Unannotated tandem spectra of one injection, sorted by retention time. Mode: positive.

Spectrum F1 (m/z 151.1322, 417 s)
TALL (over 30%): m/z 135.104
MEDIUM (10 to 30%): m/z 129.011	134.093	136.105	151.129
SHORT (up to 10%): m/z 92.010	107.074	108.021	112.048	120.077	138.020

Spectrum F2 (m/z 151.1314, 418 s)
TALL (over 30%): m/z 134.096	135.103	151.132
MEDIUM (10 to 30%): m/z 90.009	108.009	118.065	120.081	136.106	138.005	138.015	148.117
SHORT (up to 10%): m/z 99.009	107.077	121.080	122.092

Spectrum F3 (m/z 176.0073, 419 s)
TALL (over 30%): m/z 97.994	106.999	116.004	137.001	146.007
MEDIUM (10 to 30%): m/z 98.994	117.003	125.008	137.998	147.008
SHORT (up to 10%): m/z 99.990	107.998	108.997	109.994	117.994	126.009	138.992	156.959

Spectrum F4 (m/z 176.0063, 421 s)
TALL (over 30%): m/z 97.992	106.998	116.006	137.000	146.005
MEDIUM (10 to 30%): m/z 137.996	147.005
SHORT (up to 10%): m/z 98.992	99.989	100.997	108.994	116.104	117.003	118.002	125.006	126.008	148.002	156.959

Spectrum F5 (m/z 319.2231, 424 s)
TALL (over 30%): m/z 162.972	180.984	240.989
SHORT (up to 10%): m/z 116.968	134.973	149.962	163.971	164.955	164.975	182.983	198.989	201.003	241.989	242.983	319.224

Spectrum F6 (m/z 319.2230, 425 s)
TALL (over 30%): m/z 162.973	180.983	240.988
MEDIUM (10 to 30%): m/z 164.968
SHORT (up to 10%): m/z 84.958	134.975	147.945	163.978	180.917	198.994	200.985	240.939	241.989	242.965	242.983	258.990	319.220

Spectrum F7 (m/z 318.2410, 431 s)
TALL (over 30%): m/z 162.973	240.987
MEDIUM (10 to 30%): m/z 180.981
SHORT (up to 10%): m/z 134.983	147.955	163.975	182.984	198.991	241.994	242.965	258.989

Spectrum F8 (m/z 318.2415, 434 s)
TALL (over 30%): m/z 162.973	180.982	240.990
MEDIUM (10 to 30%): m/z 163.976	199.001
SHORT (up to 10%): m/z 116.971	134.974	147.939	152.986	164.967	181.987	182.979	241.991	242.987	258.998	318.242

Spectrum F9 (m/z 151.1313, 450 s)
TALL (over 30%): m/z 134.094	135.105
MEDIUM (10 to 30%): m/z 120.079	151.132
SHORT (up to 10%): m/z 91.047	121.082	122.089	129.015	136.108

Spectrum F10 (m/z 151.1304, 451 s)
TALL (over 30%): m/z 135.104
MEDIUM (10 to 30%): m/z 120.079	134.095	151.129
SHORT (up to 10%): m/z 94.066	108.081	110.000	115.026	121.077	122.086	133.089	136.103	138.020	148.109

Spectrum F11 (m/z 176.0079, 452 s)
TALL (over 30%): m/z 97.994	106.998	116.007	136.997	146.006
MEDIUM (10 to 30%): m/z 98.986	108.994	117.005	138.001
SHORT (up to 10%): m/z 107.994	125.002	134.942	147.003	147.998

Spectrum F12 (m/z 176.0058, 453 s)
TALL (over 30%): m/z 97.993	106.998	116.004	137.000	146.008
MEDIUM (10 to 30%): m/z 107.998	108.989	117.002	125.011	137.998
SHORT (up to 10%): m/z 98.980	99.983	100.978	118.008	138.953	138.995	146.998	158.963

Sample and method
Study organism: Fungi
Acquired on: maXis
Study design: A collection of fungal isolates from varied environments profiled by LC-MS on a maXis instrument for the GNPS platform.
Run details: method: maXis
Title: Fungi Collection
Keywords: Fungi
Accession: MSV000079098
